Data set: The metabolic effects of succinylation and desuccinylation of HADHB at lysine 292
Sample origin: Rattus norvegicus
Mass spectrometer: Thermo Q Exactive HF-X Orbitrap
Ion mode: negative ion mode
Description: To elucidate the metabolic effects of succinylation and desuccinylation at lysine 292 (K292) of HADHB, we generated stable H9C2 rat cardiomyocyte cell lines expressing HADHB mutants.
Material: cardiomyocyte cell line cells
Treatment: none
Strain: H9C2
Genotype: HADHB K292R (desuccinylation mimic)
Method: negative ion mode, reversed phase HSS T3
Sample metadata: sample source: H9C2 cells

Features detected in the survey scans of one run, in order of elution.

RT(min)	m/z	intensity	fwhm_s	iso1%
1.62	110.984	4.8e5	10	-
1.62	218.914	3.9e5	9	-
1.62	156.917	3.7e5	7	-
1.63	215.198	5.8e5	24	-
1.63	165.066	3.7e5	4	-
1.65	158.126	5.0e5	28	-
1.65	503.959	4.3e5	28	-
1.66	92.010	5.3e5	32	-
1.67	170.832	3.9e5	11	-
1.68	197.049	5.3e5	10	-
1.68	118.926	4.8e5	19	-
1.68	240.081	3.9e5	8	-
1.68	386.035	3.6e5	7	-
1.70	217.027	5.2e5	29	-
1.70	223.029	3.7e5	20	-
1.71	328.078	9.6e5	12	-
1.71	723.975	4.7e5	10	-
1.72	114.019	1.6e6	58	-
1.72	366.032	1.0e6	10	-
1.72	341.988	1.0e6	10	-
1.72	119.038	7.1e5	11	-
1.72	471.089	5.8e5	6	-
1.72	304.032	5.2e5	6	-
1.72	338.031	4.9e5	9	-
1.72	249.978	4.8e5	7	-
1.72	214.071	4.4e5	11	-
1.73	262.048	4.0e6	10	11
1.73	351.133	3.8e6	6	19
1.73	131.034	2.6e6	278	-
1.73	183.034	9.2e5	9	-
1.73	276.085	7.2e5	9	-
1.73	112.941	4.8e5	4	-
1.73	181.946	4.7e5	36	-
1.75	147.044	4.6e6	8	-
1.75	224.027	2.5e6	9	-
1.75	200.047	1.2e6	8	-
1.75	293.054	6.8e5	7	-
1.75	329.150	5.3e5	4	-
1.75	149.023	4.2e5	13	-
1.75	83.035	3.7e5	7	-
